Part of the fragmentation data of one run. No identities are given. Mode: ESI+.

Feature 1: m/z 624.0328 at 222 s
393.970 3
455.986 2
475.993 3
477.988 4
540.005 11
558.016 4
622.029 100
624.034 3

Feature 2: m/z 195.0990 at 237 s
79.055 40
85.946 38
97.989 100
106.992 42
135.043 59
137.081 42
139.096 71
157.032 44
169.077 75
192.157 59

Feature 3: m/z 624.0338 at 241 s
475.992 3
477.987 4
540.005 11
558.016 4
622.029 100
624.031 2

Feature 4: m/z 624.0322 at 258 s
393.970 3
475.993 3
477.988 4
540.005 12
558.015 4
622.029 100
624.034 2

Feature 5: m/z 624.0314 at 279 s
393.968 3
455.987 2
475.993 2
477.989 4
540.004 11
558.016 3
622.029 100
624.032 2

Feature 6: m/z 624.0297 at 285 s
393.969 2
475.993 2
477.988 5
540.005 12
558.013 3
622.029 100

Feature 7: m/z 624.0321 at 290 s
393.970 3
455.988 2
475.993 3
477.988 4
540.006 11
558.014 4
622.029 100
624.034 2

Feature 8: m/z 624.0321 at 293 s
455.986 2
475.994 2
477.989 4
540.005 10
558.016 3
622.029 100

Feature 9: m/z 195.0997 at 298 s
74.930 60
97.992 92
115.959 22
116.972 40
133.969 42
135.041 35
138.089 23
139.037 99
152.942 30
169.074 100

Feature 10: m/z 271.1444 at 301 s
88.074 45
95.048 19
102.090 14
109.099 19
119.084 12
147.117 25
159.020 43
167.144 19
212.235 16
256.262 100

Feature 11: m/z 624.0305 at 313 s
393.971 3
475.993 3
477.989 4
540.005 11
558.016 3
622.029 100
624.033 2

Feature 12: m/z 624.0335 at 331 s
393.968 3
413.979 2
455.988 2
475.992 3
477.988 4
540.005 12
558.015 4
622.029 100
624.032 3

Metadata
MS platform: impact
Preparation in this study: Cultures extracted with 1:1 ethyl acetate/methanol, dried, resuspended in methanol with glycocholic acid, diluted 10-fold. Bruker Maxis II qTOF, Agilent UPLC, Kinetex C18, 9 min water-acetonitrile gradient with 0.1% formic acid, positive mode data-dependent MS/MS.
This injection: time: 72 h; medium: SCFM1; run type: medium control
Title: Porcine Gastric Mucin Impacts Pseudomonas aeruginosa Chemotype
